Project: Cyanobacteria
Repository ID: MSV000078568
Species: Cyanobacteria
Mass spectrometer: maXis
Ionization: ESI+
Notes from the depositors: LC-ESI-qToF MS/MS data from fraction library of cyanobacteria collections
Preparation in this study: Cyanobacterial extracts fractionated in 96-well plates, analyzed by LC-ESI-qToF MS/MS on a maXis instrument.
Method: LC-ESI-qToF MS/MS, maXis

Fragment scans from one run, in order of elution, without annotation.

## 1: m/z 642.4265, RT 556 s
• 174.147 -- 30
• 177.178 -- 32
• 241.147 -- 30
• 273.153 -- 30
• 313.272 -- 64
• 315.288 -- 28
• 339.195 -- 29
• 365.357 -- 46
• 367.372 -- 44
• 404.248 -- 28
• 459.261 -- 27
• 510.349 -- 28
• 511.384 -- 27
• 571.312 -- 39
• 577.341 -- 27
• 599.598 -- 30
• 606.390 -- 27
• 621.468 -- 35
• 625.432 -- 36
• 639.283 -- 48
• 639.343 -- 30
• 639.397 -- 32
• 639.454 -- 95
• 639.943 -- 28
• 640.417 -- 60
• 640.453 -- 92
• 640.513 -- 43
• 642.424 -- 999

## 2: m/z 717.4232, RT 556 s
• 119.087 -- 55
• 232.207 -- 51
• 283.228 -- 48
• 308.148 -- 48
• 350.270 -- 59
• 370.263 -- 52
• 381.200 -- 53
• 394.424 -- 62
• 416.342 -- 53
• 429.340 -- 48
• 438.182 -- 48
• 444.861 -- 54
• 466.532 -- 49
• 466.565 -- 57
• 539.423 -- 70
• 540.446 -- 55
• 582.368 -- 62
• 597.473 -- 347
• 598.467 -- 160
• 599.477 -- 144
• 643.530 -- 77
• 699.619 -- 51
• 713.571 -- 74
• 714.458 -- 80
• 714.616 -- 68
• 715.523 -- 92
• 715.630 -- 67
• 717.418 -- 999

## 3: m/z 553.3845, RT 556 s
• 98.062 -- 82
• 118.049 -- 88
• 142.942 -- 138
• 255.208 -- 101
• 282.274 -- 69
• 282.316 -- 66
• 368.294 -- 66
• 455.349 -- 64
• 489.277 -- 74
• 508.351 -- 58
• 509.527 -- 69
• 517.356 -- 64
• 518.497 -- 60
• 549.484 -- 48
• 549.535 -- 63
• 550.441 -- 60
• 550.520 -- 90
• 550.618 -- 146
• 550.819 -- 58
• 551.334 -- 100
• 551.562 -- 45
• 551.626 -- 55
• 553.381 -- 999

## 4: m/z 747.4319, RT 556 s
• 223.884 -- 47
• 245.114 -- 45
• 273.094 -- 43
• 300.907 -- 41
• 334.130 -- 50
• 377.309 -- 46
• 405.241 -- 41
• 411.322 -- 47
• 418.196 -- 42
• 455.438 -- 46
• 463.373 -- 45
• 483.308 -- 49
• 507.570 -- 42
• 522.607 -- 49
• 561.427 -- 42
• 699.377 -- 42
• 706.348 -- 46
• 711.366 -- 48
• 728.605 -- 49
• 743.589 -- 73
• 744.444 -- 48
• 744.485 -- 60
• 744.596 -- 46
• 745.498 -- 59
• 745.521 -- 57
• 745.651 -- 112
• 745.823 -- 64
• 747.432 -- 999

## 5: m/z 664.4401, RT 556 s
• 137.057 -- 158
• 226.957 -- 155
• 362.927 -- 313
• 422.251 -- 145
• 423.250 -- 148
• 466.229 -- 163
• 492.215 -- 165
• 521.288 -- 259
• 522.294 -- 291
• 549.282 -- 595
• 550.291 -- 264
• 565.283 -- 372
• 566.288 -- 999
• 567.292 -- 296
• 575.264 -- 333
• 577.293 -- 150
• 593.276 -- 723
• 595.307 -- 257
• 597.409 -- 289
• 623.329 -- 264
• 624.326 -- 170
• 648.756 -- 150
• 649.297 -- 812
• 650.314 -- 410
• 651.303 -- 141
• 661.386 -- 150
• 662.396 -- 150
• 664.438 -- 807

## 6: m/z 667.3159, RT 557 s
• 226.954 -- 34
• 407.230 -- 42
• 422.241 -- 55
• 451.213 -- 44
• 465.222 -- 78
• 467.234 -- 35
• 491.209 -- 47
• 503.239 -- 47
• 521.286 -- 49
• 522.298 -- 41
• 523.288 -- 44
• 549.285 -- 88
• 550.292 -- 80
• 559.272 -- 34
• 566.285 -- 79
• 567.286 -- 39
• 575.258 -- 49
• 577.268 -- 38
• 593.272 -- 69
• 597.411 -- 192
• 598.413 -- 140
• 602.432 -- 47
• 619.390 -- 38
• 649.294 -- 101
• 664.433 -- 84
• 664.940 -- 80
• 665.444 -- 82
• 667.310 -- 999

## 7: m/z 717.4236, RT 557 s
• 142.936 -- 44
• 157.141 -- 52
• 158.981 -- 55
• 163.041 -- 38
• 193.083 -- 40
• 204.085 -- 41
• 320.864 -- 41
• 327.227 -- 49
• 357.205 -- 49
• 442.248 -- 44
• 466.358 -- 41
• 467.808 -- 45
• 472.927 -- 45
• 494.559 -- 39
• 537.230 -- 43
• 539.433 -- 42
• 555.433 -- 45
• 597.468 -- 306
• 598.472 -- 111
• 607.429 -- 41
• 649.459 -- 50
• 649.799 -- 40
• 656.569 -- 39
• 703.503 -- 39
• 713.503 -- 41
• 714.618 -- 50
• 715.471 -- 43
• 717.420 -- 999

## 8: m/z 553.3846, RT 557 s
• 142.938 -- 40
• 270.299 -- 19
• 273.156 -- 19
• 282.320 -- 23
• 334.194 -- 20
• 341.364 -- 20
• 433.821 -- 21
• 447.335 -- 26
• 452.498 -- 23
• 483.587 -- 19
• 484.366 -- 19
• 487.213 -- 17
• 506.574 -- 17
• 518.972 -- 24
• 519.328 -- 23
• 523.279 -- 18
• 532.494 -- 24
• 537.285 -- 19
• 546.943 -- 21
• 547.404 -- 18
• 550.634 -- 30
• 550.901 -- 18
• 551.252 -- 20
• 551.355 -- 27
• 551.508 -- 24
• 553.380 -- 999

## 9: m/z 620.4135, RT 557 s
• 142.939 -- 41
• 150.069 -- 43
• 203.142 -- 44
• 215.141 -- 40
• 216.923 -- 46
• 226.947 -- 36
• 264.259 -- 40
• 295.253 -- 37
• 338.736 -- 49
• 340.353 -- 60
• 365.184 -- 36
• 378.217 -- 38
• 471.327 -- 39
• 502.403 -- 40
• 549.514 -- 67
• 559.658 -- 39
• 600.447 -- 41
• 609.412 -- 65
• 610.435 -- 46
• 616.819 -- 55
• 617.431 -- 112
• 617.534 -- 50
• 617.933 -- 39
• 618.455 -- 104
• 618.504 -- 65
• 618.544 -- 96
• 618.674 -- 49
• 620.409 -- 999

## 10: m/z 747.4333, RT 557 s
• 142.939 -- 45
• 158.965 -- 50
• 159.113 -- 40
• 197.165 -- 40
• 274.143 -- 40
• 357.175 -- 40
• 399.304 -- 40
• 447.904 -- 39
• 465.203 -- 39
• 466.530 -- 40
• 474.487 -- 63
• 520.226 -- 39
• 523.261 -- 46
• 569.456 -- 42
• 611.438 -- 54
• 698.881 -- 62
• 709.368 -- 39
• 710.281 -- 44
• 719.471 -- 42
• 743.481 -- 75
• 743.526 -- 63
• 743.601 -- 53
• 744.499 -- 63
• 744.846 -- 55
• 745.514 -- 65
• 745.535 -- 77
• 745.617 -- 68
• 747.425 -- 999

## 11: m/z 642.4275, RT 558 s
• 130.919 -- 104
• 229.105 -- 92
• 235.136 -- 78
• 245.178 -- 108
• 297.182 -- 84
• 303.158 -- 98
• 310.314 -- 90
• 313.262 -- 84
• 329.174 -- 92
• 353.352 -- 94
• 359.194 -- 112
• 385.228 -- 110
• 430.243 -- 92
• 430.288 -- 86
• 439.260 -- 123
• 452.422 -- 84
• 471.333 -- 100
• 552.276 -- 104
• 598.412 -- 110
• 600.439 -- 94
• 626.597 -- 127
• 639.404 -- 90
• 639.455 -- 92
• 639.569 -- 121
• 639.950 -- 84
• 640.299 -- 186
• 640.444 -- 172
• 642.425 -- 999

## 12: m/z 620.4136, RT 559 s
• 105.064 -- 82
• 117.068 -- 71
• 282.266 -- 69
• 305.226 -- 76
• 320.229 -- 80
• 325.174 -- 87
• 361.154 -- 71
• 391.318 -- 71
• 426.798 -- 84
• 489.302 -- 84
• 502.380 -- 84
• 522.600 -- 74
• 523.015 -- 82
• 553.384 -- 74
• 554.436 -- 93
• 577.511 -- 84
• 584.869 -- 196
• 592.792 -- 78
• 599.473 -- 73
• 605.507 -- 76
• 609.809 -- 82
• 610.439 -- 82
• 617.412 -- 260
• 617.452 -- 251
• 617.923 -- 151
• 618.409 -- 138
• 618.462 -- 211
• 620.409 -- 999

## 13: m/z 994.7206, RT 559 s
• 199.055 -- 175
• 200.068 -- 103
• 231.079 -- 194
• 313.272 -- 141
• 320.249 -- 155
• 336.251 -- 114
• 337.254 -- 115
• 348.247 -- 180
• 360.253 -- 150
• 398.310 -- 107
• 472.286 -- 108
• 477.154 -- 105
• 490.389 -- 402
• 491.388 -- 135
• 500.403 -- 114
• 572.293 -- 110
• 638.371 -- 110
• 640.453 -- 119
• 652.453 -- 107
• 724.459 -- 115
• 738.463 -- 112
• 766.498 -- 157
• 792.584 -- 110
• 827.430 -- 114
• 864.541 -- 108
• 864.585 -- 250
• 865.584 -- 105
• 994.713 -- 999

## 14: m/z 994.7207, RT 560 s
• 158.960 -- 82
• 199.061 -- 95
• 273.100 -- 118
• 300.133 -- 126
• 336.248 -- 90
• 358.147 -- 96
• 360.250 -- 453
• 361.254 -- 204
• 386.151 -- 107
• 490.388 -- 135
• 522.606 -- 122
• 533.233 -- 100
• 542.299 -- 94
• 566.292 -- 86
• 650.389 -- 82
• 659.345 -- 114
• 683.439 -- 80
• 721.481 -- 84
• 732.531 -- 100
• 748.495 -- 115
• 766.502 -- 259
• 767.517 -- 108
• 787.412 -- 125
• 831.512 -- 102
• 864.591 -- 133
• 865.587 -- 127
• 920.643 -- 114
• 994.712 -- 999

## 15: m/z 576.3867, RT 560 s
• 142.939 -- 37
• 151.070 -- 23
• 164.922 -- 21
• 173.095 -- 24
• 179.122 -- 27
• 210.112 -- 21
• 245.219 -- 26
• 247.096 -- 23
• 254.150 -- 25
• 348.212 -- 23
• 363.204 -- 20
• 371.165 -- 42
• 379.399 -- 28
• 485.252 -- 23
• 524.952 -- 22
• 528.511 -- 21
• 541.335 -- 20
• 544.452 -- 20
• 565.386 -- 27
• 566.407 -- 48
• 572.296 -- 20
• 573.401 -- 31
• 573.456 -- 59
• 573.905 -- 70
• 574.164 -- 28
• 574.394 -- 47
• 574.428 -- 61
• 576.384 -- 999

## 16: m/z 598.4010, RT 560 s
• 142.939 -- 44
• 144.074 -- 67
• 151.090 -- 53
• 158.958 -- 50
• 203.052 -- 69
• 226.962 -- 48
• 233.059 -- 52
• 269.044 -- 50
• 298.168 -- 58
• 308.267 -- 43
• 325.319 -- 44
• 361.193 -- 44
• 402.301 -- 57
• 494.592 -- 56
• 496.297 -- 49
• 544.526 -- 45
• 546.008 -- 59
• 555.312 -- 84
• 595.347 -- 79
• 595.457 -- 46
• 595.505 -- 45
• 595.651 -- 44
• 595.921 -- 74
• 596.407 -- 61
• 596.452 -- 54
• 596.515 -- 56
• 596.606 -- 44
• 598.397 -- 999

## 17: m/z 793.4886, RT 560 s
• 142.119 -- 95
• 145.098 -- 98
• 149.134 -- 82
• 191.103 -- 82
• 202.126 -- 79
• 221.150 -- 84
• 221.221 -- 75
• 244.081 -- 100
• 313.272 -- 490
• 314.281 -- 75
• 352.919 -- 79
• 374.253 -- 97
• 375.254 -- 77
• 455.344 -- 77
• 491.266 -- 95
• 492.264 -- 139
• 514.146 -- 90
• 521.317 -- 98
• 543.297 -- 91
• 571.397 -- 88
• 611.458 -- 84
• 612.484 -- 102
• 629.464 -- 102
• 671.526 -- 128
• 708.512 -- 75
• 790.571 -- 130
• 790.699 -- 105
• 791.453 -- 999

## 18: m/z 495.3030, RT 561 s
• 226.952 -- 8
• 242.284 -- 6
• 492.548 -- 6
• 493.556 -- 10
• 495.302 -- 999

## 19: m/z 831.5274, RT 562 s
• 240.242 -- 33
• 301.090 -- 50
• 313.271 -- 49
• 315.104 -- 86
• 357.207 -- 37
• 358.204 -- 36
• 429.167 -- 42
• 449.217 -- 41
• 489.209 -- 32
• 497.309 -- 324
• 498.316 -- 82
• 569.328 -- 171
• 570.331 -- 54
• 637.392 -- 36
• 663.407 -- 108
• 664.410 -- 94
• 703.438 -- 68
• 704.441 -- 52
• 705.423 -- 40
• 745.452 -- 346
• 746.451 -- 191
• 747.458 -- 67
• 785.483 -- 153
• 786.482 -- 109
• 787.467 -- 36
• 813.506 -- 75
• 815.506 -- 41
• 831.523 -- 999

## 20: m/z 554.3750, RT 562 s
• 142.936 -- 62
• 191.150 -- 23
• 229.202 -- 25
• 254.280 -- 26
• 278.186 -- 24
• 352.893 -- 24
• 393.306 -- 38
• 481.223 -- 27
• 518.329 -- 26
• 534.512 -- 25
• 534.550 -- 39
• 543.389 -- 45
• 543.880 -- 51
• 544.391 -- 25
• 545.934 -- 29
• 549.082 -- 23
• 551.428 -- 49
• 551.890 -- 56
• 552.396 -- 48
• 552.460 -- 40
• 552.591 -- 27
• 554.373 -- 999

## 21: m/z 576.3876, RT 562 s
• 164.912 -- 61
• 177.112 -- 67
• 302.227 -- 67
• 309.288 -- 61
• 312.196 -- 77
• 321.189 -- 63
• 350.828 -- 69
• 439.140 -- 71
• 446.335 -- 64
• 463.377 -- 64
• 495.307 -- 165
• 496.302 -- 80
• 497.290 -- 71
• 510.551 -- 93
• 531.430 -- 61
• 532.316 -- 72
• 535.242 -- 67
• 537.236 -- 72
• 540.340 -- 74
• 549.834 -- 63
• 569.405 -- 64
• 573.413 -- 74
• 573.483 -- 71
• 573.516 -- 319
• 573.902 -- 131
• 573.950 -- 71
• 574.408 -- 107
• 576.384 -- 999

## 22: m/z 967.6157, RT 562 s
• 121.100 -- 40
• 146.116 -- 46
• 221.138 -- 43
• 288.268 -- 74
• 292.266 -- 41
• 304.192 -- 46
• 313.295 -- 46
• 332.219 -- 41
• 362.924 -- 45
• 430.295 -- 44
• 482.289 -- 42
• 490.372 -- 42
• 494.566 -- 765
• 494.764 -- 41
• 495.300 -- 999
• 495.572 -- 466
• 496.300 -- 274
• 496.573 -- 74
• 497.305 -- 62
• 545.446 -- 48
• 553.297 -- 69
• 605.313 -- 43
• 634.858 -- 40
• 785.474 -- 71
• 831.522 -- 194
• 832.526 -- 63
• 839.482 -- 44
• 967.608 -- 151

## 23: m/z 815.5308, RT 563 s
• 142.937 -- 56
• 150.055 -- 46
• 215.141 -- 40
• 226.951 -- 44
• 235.057 -- 50
• 241.153 -- 41
• 257.215 -- 43
• 301.110 -- 46
• 313.276 -- 50
• 330.328 -- 47
• 339.190 -- 62
• 407.311 -- 41
• 495.302 -- 58
• 495.965 -- 44
• 497.309 -- 224
• 498.313 -- 49
• 524.433 -- 40
• 528.406 -- 41
• 557.274 -- 61
• 559.291 -- 56
• 561.301 -- 46
• 663.402 -- 46
• 749.538 -- 40
• 775.179 -- 42
• 813.512 -- 109
• 813.651 -- 111
• 813.713 -- 69
• 815.530 -- 999

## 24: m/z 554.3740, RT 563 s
• 134.097 -- 79
• 142.940 -- 91
• 173.137 -- 61
• 218.919 -- 65
• 234.118 -- 80
• 250.246 -- 58
• 262.240 -- 62
• 273.150 -- 62
• 282.277 -- 73
• 292.306 -- 59
• 299.158 -- 58
• 311.300 -- 62
• 417.297 -- 76
• 420.907 -- 71
• 463.296 -- 58
• 487.263 -- 65
• 514.490 -- 59
• 533.514 -- 77
• 534.513 -- 71
• 537.277 -- 67
• 544.387 -- 61
• 549.348 -- 86
• 550.901 -- 58
• 551.373 -- 58
• 551.468 -- 101
• 552.380 -- 58
• 552.471 -- 56
• 554.373 -- 999

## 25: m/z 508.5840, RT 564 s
• 231.080 -- 9
• 240.270 -- 9
• 276.162 -- 9
• 285.299 -- 15
• 298.179 -- 9
• 306.888 -- 9
• 373.222 -- 10
• 380.292 -- 9
• 384.320 -- 9
• 427.281 -- 11
• 462.431 -- 10
• 467.356 -- 9
• 471.001 -- 12
• 480.242 -- 9
• 489.846 -- 11
• 490.459 -- 10
• 499.361 -- 9
• 499.848 -- 10
• 499.877 -- 11
• 502.119 -- 9
• 505.716 -- 9
• 506.396 -- 9
• 506.568 -- 15
• 508.582 -- 999

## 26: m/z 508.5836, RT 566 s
• 143.144 -- 11
• 144.074 -- 11
• 165.045 -- 12
• 184.981 -- 22
• 200.970 -- 11
• 256.268 -- 19
• 270.313 -- 22
• 271.036 -- 11
• 313.277 -- 13
• 352.807 -- 13
• 371.171 -- 12
• 463.433 -- 12
• 464.511 -- 11
• 467.349 -- 12
• 474.805 -- 11
• 475.312 -- 12
• 475.998 -- 11
• 481.048 -- 11
• 485.301 -- 11
• 487.039 -- 13
• 499.373 -- 14
• 505.346 -- 13
• 505.398 -- 11
• 506.330 -- 18
• 506.393 -- 14
• 506.515 -- 11
• 506.573 -- 16
• 508.581 -- 999

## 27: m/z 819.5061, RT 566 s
• 97.028 -- 33
• 113.064 -- 34
• 185.043 -- 62
• 243.090 -- 36
• 305.199 -- 43
• 313.284 -- 34
• 340.303 -- 38
• 373.145 -- 35
• 413.261 -- 49
• 494.561 -- 72
• 497.306 -- 39
• 498.293 -- 48
• 499.313 -- 54
• 517.276 -- 304
• 518.274 -- 134
• 519.293 -- 88
• 522.594 -- 43
• 543.291 -- 130
• 544.294 -- 49
• 548.500 -- 40
• 560.286 -- 47
• 658.444 -- 46
• 747.431 -- 35
• 780.550 -- 49
• 815.522 -- 232
• 816.531 -- 149
• 817.535 -- 87
• 819.502 -- 999

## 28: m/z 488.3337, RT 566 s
• 172.122 -- 53
• 185.139 -- 53
• 188.102 -- 43
• 206.121 -- 46
• 216.921 -- 50
• 266.136 -- 41
• 289.164 -- 42
• 309.214 -- 43
• 351.198 -- 52
• 351.707 -- 48
• 421.242 -- 47
• 454.441 -- 45
• 465.470 -- 41
• 467.826 -- 52
• 473.309 -- 41
• 478.219 -- 56
• 478.354 -- 61
• 480.848 -- 43
• 485.118 -- 47
• 485.283 -- 52
• 485.350 -- 74
• 485.383 -- 124
• 485.503 -- 46
• 485.853 -- 46
• 486.350 -- 107
• 486.394 -- 72
• 486.494 -- 67
• 488.331 -- 999

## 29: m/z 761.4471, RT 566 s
• 213.164 -- 49
• 226.953 -- 54
• 243.095 -- 51
• 251.076 -- 48
• 300.171 -- 61
• 319.242 -- 48
• 387.251 -- 57
• 443.329 -- 47
• 469.330 -- 46
• 477.280 -- 46
• 494.563 -- 88
• 505.335 -- 44
• 508.577 -- 70
• 509.576 -- 49
• 522.589 -- 62
• 560.747 -- 48
• 580.535 -- 50
• 641.485 -- 86
• 671.562 -- 64
• 700.609 -- 55
• 715.517 -- 51
• 730.497 -- 44
• 757.510 -- 65
• 758.035 -- 60
• 758.508 -- 160
• 759.536 -- 88
• 759.812 -- 51
• 761.444 -- 999

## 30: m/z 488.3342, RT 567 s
• 212.186 -- 50
• 233.137 -- 76
• 245.116 -- 83
• 251.104 -- 53
• 319.141 -- 54
• 320.861 -- 50
• 351.708 -- 61
• 355.275 -- 53
• 387.200 -- 60
• 433.433 -- 36
• 433.814 -- 53
• 452.741 -- 65
• 471.795 -- 64
• 473.333 -- 43
• 485.344 -- 58
• 485.381 -- 76
• 485.792 -- 54
• 486.292 -- 64
• 486.351 -- 85
• 486.395 -- 83
• 486.502 -- 111
• 488.331 -- 999

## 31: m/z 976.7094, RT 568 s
• 387.319 -- 77
• 472.377 -- 248
• 473.378 -- 135
• 494.572 -- 65
• 523.588 -- 66
• 552.337 -- 82
• 607.364 -- 69
• 622.351 -- 82
• 623.361 -- 66
• 637.460 -- 70
• 654.529 -- 77
• 664.404 -- 70
• 666.481 -- 78
• 748.496 -- 65
• 790.562 -- 82
• 835.577 -- 106
• 843.463 -- 191
• 846.565 -- 382
• 847.572 -- 390
• 848.577 -- 168
• 849.572 -- 76
• 905.647 -- 78
• 909.556 -- 69
• 959.706 -- 86
• 972.593 -- 66
• 973.597 -- 150
• 974.604 -- 132
• 976.704 -- 999

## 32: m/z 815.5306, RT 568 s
• 173.137 -- 69
• 277.177 -- 79
• 290.930 -- 70
• 291.191 -- 74
• 298.158 -- 72
• 313.270 -- 98
• 333.162 -- 76
• 340.194 -- 91
• 390.259 -- 160
• 450.389 -- 70
• 497.304 -- 438
• 498.312 -- 79
• 517.269 -- 145
• 557.275 -- 84
• 559.285 -- 146
• 560.294 -- 79
• 561.285 -- 77
• 658.439 -- 69
• 676.544 -- 136
• 745.475 -- 74
• 746.484 -- 77
• 783.218 -- 120
• 794.538 -- 69
• 811.540 -- 81
• 812.678 -- 80
• 812.723 -- 77
• 813.510 -- 830
• 815.529 -- 999

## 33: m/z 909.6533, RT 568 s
• 138.088 -- 83
• 142.079 -- 77
• 155.114 -- 79
• 177.156 -- 103
• 226.959 -- 73
• 262.267 -- 75
• 264.276 -- 77
• 353.135 -- 92
• 390.371 -- 88
• 428.314 -- 73
• 436.866 -- 94
• 451.209 -- 73
• 455.710 -- 73
• 459.286 -- 73
• 481.285 -- 83
• 494.560 -- 98
• 516.478 -- 101
• 522.598 -- 161
• 566.877 -- 86
• 596.064 -- 73
• 686.598 -- 109
• 709.514 -- 73
• 837.534 -- 109
• 863.590 -- 73
• 906.727 -- 77
• 907.539 -- 148
• 907.688 -- 83
• 909.647 -- 999

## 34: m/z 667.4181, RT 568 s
• 130.065 -- 36
• 172.096 -- 45
• 184.887 -- 40
• 195.119 -- 39
• 272.844 -- 39
• 326.875 -- 35
• 411.257 -- 37
• 509.307 -- 39
• 521.329 -- 43
• 549.470 -- 41
• 582.401 -- 35
• 595.282 -- 35
• 597.416 -- 45
• 599.427 -- 999
• 600.428 -- 316
• 600.575 -- 54
• 601.435 -- 152
• 621.407 -- 112
• 622.415 -- 106
• 637.535 -- 40
• 664.485 -- 58
• 665.324 -- 48
• 665.390 -- 50
• 665.441 -- 48
• 665.500 -- 36
• 665.533 -- 59
• 665.584 -- 90
• 667.424 -- 63

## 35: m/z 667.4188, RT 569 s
• 133.108 -- 49
• 177.024 -- 66
• 195.100 -- 47
• 213.135 -- 48
• 233.169 -- 41
• 294.932 -- 41
• 305.878 -- 41
• 350.342 -- 42
• 381.359 -- 42
• 456.343 -- 46
• 503.254 -- 53
• 538.201 -- 40
• 549.281 -- 40
• 559.669 -- 56
• 565.451 -- 41
• 599.431 -- 999
• 600.431 -- 446
• 601.437 -- 123
• 603.404 -- 41
• 609.492 -- 40
• 621.410 -- 321
• 622.406 -- 115
• 624.422 -- 62
• 652.370 -- 41
• 663.470 -- 53
• 664.449 -- 59
• 665.911 -- 42
• 667.416 -- 110

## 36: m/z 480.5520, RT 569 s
• 137.129 -- 30
• 189.010 -- 29
• 203.160 -- 32
• 226.968 -- 37
• 242.286 -- 39
• 243.111 -- 36
• 248.142 -- 45
• 250.206 -- 42
• 271.321 -- 45
• 336.765 -- 38
• 434.340 -- 27
• 437.474 -- 27
• 444.818 -- 45
• 447.096 -- 28
• 453.896 -- 18
• 478.489 -- 33
• 478.537 -- 18
• 480.550 -- 999

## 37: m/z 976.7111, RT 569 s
• 301.231 -- 118
• 341.210 -- 114
• 414.160 -- 110
• 456.302 -- 110
• 457.373 -- 116
• 472.377 -- 219
• 474.389 -- 186
• 508.585 -- 118
• 515.425 -- 103
• 547.498 -- 116
• 548.493 -- 140
• 568.432 -- 116
• 722.468 -- 105
• 834.580 -- 127
• 842.570 -- 114
• 843.472 -- 296
• 844.473 -- 283
• 846.562 -- 348
• 847.566 -- 335
• 848.574 -- 278
• 861.641 -- 127
• 902.640 -- 427
• 904.646 -- 206
• 918.649 -- 134
• 955.592 -- 116
• 958.709 -- 107
• 973.608 -- 333
• 976.701 -- 999

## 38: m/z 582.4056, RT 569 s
• 185.131 -- 29
• 187.129 -- 25
• 214.157 -- 27
• 272.193 -- 29
• 286.254 -- 29
• 298.285 -- 24
• 414.760 -- 27
• 442.881 -- 27
• 446.823 -- 24
• 449.144 -- 28
• 476.259 -- 28
• 489.863 -- 29
• 492.563 -- 24
• 506.454 -- 25
• 536.111 -- 29
• 547.456 -- 25
• 550.534 -- 24
• 566.612 -- 36
• 567.461 -- 29
• 571.911 -- 29
• 579.296 -- 27
• 579.422 -- 66
• 579.514 -- 27
• 579.600 -- 27
• 579.948 -- 40
• 580.427 -- 95
• 580.665 -- 27
• 582.403 -- 999

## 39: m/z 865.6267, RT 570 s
• 226.951 -- 109
• 276.122 -- 58
• 286.905 -- 90
• 315.115 -- 72
• 315.193 -- 78
• 331.276 -- 66
• 363.170 -- 60
• 379.194 -- 51
• 417.252 -- 52
• 435.158 -- 54
• 480.539 -- 52
• 501.089 -- 52
• 527.395 -- 55
• 554.337 -- 58
• 565.447 -- 64
• 575.467 -- 54
• 579.006 -- 58
• 599.422 -- 75
• 635.457 -- 56
• 728.513 -- 52
• 739.432 -- 56
• 755.402 -- 67
• 849.343 -- 62
• 853.618 -- 64
• 863.520 -- 54
• 863.569 -- 77
• 863.746 -- 55
• 865.619 -- 999

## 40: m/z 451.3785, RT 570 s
• 112.109 -- 45
• 188.991 -- 72
• 213.161 -- 51
• 228.232 -- 42
• 259.028 -- 64
• 342.314 -- 51
• 413.261 -- 45
• 418.241 -- 58
• 448.874 -- 44
• 449.200 -- 41
• 449.333 -- 37
• 451.374 -- 999

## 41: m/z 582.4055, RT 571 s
• 173.154 -- 19
• 217.181 -- 18
• 240.267 -- 21
• 270.243 -- 16
• 294.946 -- 19
• 321.239 -- 18
• 327.152 -- 19
• 333.163 -- 19
• 358.200 -- 19
• 369.257 -- 16
• 395.278 -- 21
• 430.918 -- 25
• 510.583 -- 17
• 535.420 -- 16
• 539.018 -- 18
• 549.829 -- 19
• 550.263 -- 16
• 553.073 -- 18
• 566.228 -- 16
• 576.255 -- 21
• 579.325 -- 18
• 579.406 -- 44
• 579.633 -- 20
• 579.940 -- 17
• 580.140 -- 21
• 580.427 -- 16
• 582.404 -- 999

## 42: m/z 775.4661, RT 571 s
• 185.133 -- 75
• 187.113 -- 73
• 251.148 -- 72
• 260.231 -- 73
• 263.154 -- 72
• 313.279 -- 94
• 367.202 -- 80
• 385.170 -- 89
• 399.058 -- 75
• 415.173 -- 87
• 421.181 -- 72
• 473.323 -- 72
• 494.569 -- 115
• 496.235 -- 93
• 619.443 -- 77
• 645.510 -- 73
• 655.510 -- 327
• 656.520 -- 220
• 692.399 -- 82
• 715.235 -- 79
• 741.484 -- 72
• 757.586 -- 72
• 771.490 -- 75
• 772.528 -- 100
• 773.016 -- 80
• 773.544 -- 135
• 773.639 -- 87
• 775.460 -- 999

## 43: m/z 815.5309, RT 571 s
• 75.069 -- 82
• 197.148 -- 79
• 213.173 -- 77
• 292.191 -- 74
• 300.282 -- 72
• 341.203 -- 74
• 362.230 -- 70
• 384.214 -- 70
• 392.277 -- 99
• 451.371 -- 84
• 462.469 -- 70
• 497.308 -- 253
• 498.308 -- 132
• 512.406 -- 72
• 557.278 -- 80
• 558.299 -- 79
• 559.286 -- 90
• 560.289 -- 72
• 705.787 -- 79
• 709.302 -- 85
• 717.451 -- 74
• 746.642 -- 75
• 799.646 -- 72
• 811.557 -- 75
• 811.645 -- 82
• 813.506 -- 405
• 813.660 -- 85
• 815.529 -- 999

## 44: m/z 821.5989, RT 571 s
• 155.104 -- 67
• 158.957 -- 52
• 226.950 -- 81
• 229.132 -- 48
• 242.931 -- 61
• 243.089 -- 64
• 289.137 -- 64
• 342.272 -- 59
• 379.136 -- 51
• 390.263 -- 48
• 413.164 -- 56
• 473.214 -- 69
• 485.419 -- 51
• 494.552 -- 52
• 498.321 -- 55
• 526.413 -- 61
• 555.866 -- 50
• 561.304 -- 48
• 583.363 -- 48
• 609.383 -- 58
• 651.364 -- 52
• 773.573 -- 65
• 786.631 -- 51
• 817.538 -- 153
• 818.550 -- 71
• 819.521 -- 112
• 819.571 -- 103
• 821.591 -- 999

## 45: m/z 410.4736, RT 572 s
• 105.087 -- 85
• 107.965 -- 61
• 197.132 -- 77
• 199.146 -- 75
• 242.286 -- 68
• 284.204 -- 66
• 343.228 -- 63
• 345.881 -- 65
• 372.135 -- 63
• 372.169 -- 72
• 376.351 -- 82
• 393.342 -- 68
• 410.473 -- 999

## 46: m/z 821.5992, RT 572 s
• 139.035 -- 86
• 185.047 -- 75
• 199.157 -- 84
• 242.921 -- 70
• 331.001 -- 68
• 390.265 -- 73
• 404.244 -- 73
• 419.324 -- 68
• 448.289 -- 103
• 517.257 -- 87
• 521.257 -- 72
• 526.413 -- 79
• 539.458 -- 70
• 550.824 -- 72
• 581.317 -- 70
• 593.352 -- 75
• 615.463 -- 72
• 617.400 -- 72
• 771.399 -- 73
• 774.598 -- 72
• 778.741 -- 89
• 806.669 -- 75
• 817.534 -- 98
• 818.541 -- 142
• 818.668 -- 72
• 819.191 -- 72
• 819.492 -- 266
• 821.591 -- 999

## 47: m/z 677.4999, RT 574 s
• 125.937 -- 83
• 140.964 -- 75
• 146.116 -- 83
• 147.116 -- 79
• 155.059 -- 83
• 184.892 -- 93
• 232.191 -- 85
• 273.087 -- 81
• 285.076 -- 91
• 295.199 -- 75
• 420.237 -- 85
• 466.528 -- 126
• 467.527 -- 105
• 468.890 -- 81
• 472.106 -- 79
• 508.583 -- 79
• 526.422 -- 83
• 544.444 -- 81
• 552.394 -- 85
• 571.311 -- 97
• 590.247 -- 83
• 642.620 -- 87
• 647.510 -- 101
• 662.371 -- 79
• 663.463 -- 97
• 675.476 -- 137
• 675.547 -- 95
• 677.498 -- 999

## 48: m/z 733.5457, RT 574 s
• 124.039 -- 66
• 142.944 -- 69
• 148.045 -- 69
• 183.143 -- 66
• 226.947 -- 116
• 313.280 -- 76
• 346.795 -- 71
• 379.341 -- 75
• 430.908 -- 71
• 433.320 -- 97
• 435.099 -- 69
• 437.267 -- 73
• 462.400 -- 73
• 467.525 -- 73
• 494.568 -- 231
• 545.427 -- 71
• 599.405 -- 90
• 600.431 -- 88
• 606.390 -- 73
• 661.956 -- 78
• 664.458 -- 71
• 697.519 -- 87
• 729.568 -- 102
• 730.551 -- 101
• 730.808 -- 78
• 731.532 -- 71
• 731.623 -- 106
• 733.541 -- 999

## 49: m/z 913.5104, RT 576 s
• 227.116 -- 47
• 250.128 -- 47
• 252.985 -- 63
• 274.966 -- 52
• 328.014 -- 47
• 347.186 -- 67
• 401.046 -- 57
• 494.564 -- 62
• 523.593 -- 51
• 543.299 -- 239
• 544.290 -- 109
• 583.255 -- 76
• 656.292 -- 59
• 670.420 -- 48
• 711.307 -- 62
• 751.343 -- 59
• 790.406 -- 47
• 791.361 -- 64
• 831.404 -- 50
• 845.519 -- 999
• 846.521 -- 508
• 847.524 -- 180
• 867.509 -- 57
• 899.472 -- 89
• 909.553 -- 52
• 910.639 -- 58
• 911.571 -- 47
• 911.615 -- 51

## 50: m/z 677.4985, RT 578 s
• 163.029 -- 55
• 171.059 -- 43
• 208.063 -- 43
• 218.118 -- 52
• 258.027 -- 43
• 265.161 -- 48
• 295.097 -- 49
• 304.269 -- 59
• 306.242 -- 47
• 332.180 -- 43
• 388.314 -- 43
• 388.836 -- 55
• 466.536 -- 46
• 467.518 -- 44
• 468.542 -- 46
• 473.120 -- 43
• 522.242 -- 51
• 574.486 -- 44
• 585.428 -- 56
• 618.509 -- 50
• 642.421 -- 54
• 657.537 -- 43
• 660.582 -- 43
• 674.526 -- 54
• 674.662 -- 44
• 675.454 -- 50
• 675.604 -- 43
• 677.498 -- 999

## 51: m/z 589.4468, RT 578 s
• 135.116 -- 59
• 142.937 -- 67
• 164.923 -- 114
• 184.893 -- 68
• 208.147 -- 63
• 233.118 -- 67
• 249.172 -- 60
• 284.305 -- 82
• 317.268 -- 57
• 321.097 -- 62
• 330.234 -- 68
• 388.849 -- 71
• 399.310 -- 62
• 417.294 -- 62
• 463.296 -- 67
• 487.426 -- 70
• 511.309 -- 57
• 520.436 -- 73
• 525.419 -- 57
• 529.281 -- 60
• 572.474 -- 59
• 582.076 -- 57
• 587.364 -- 67
• 587.417 -- 140
• 587.496 -- 62
• 587.555 -- 63
• 587.853 -- 70
• 589.443 -- 999
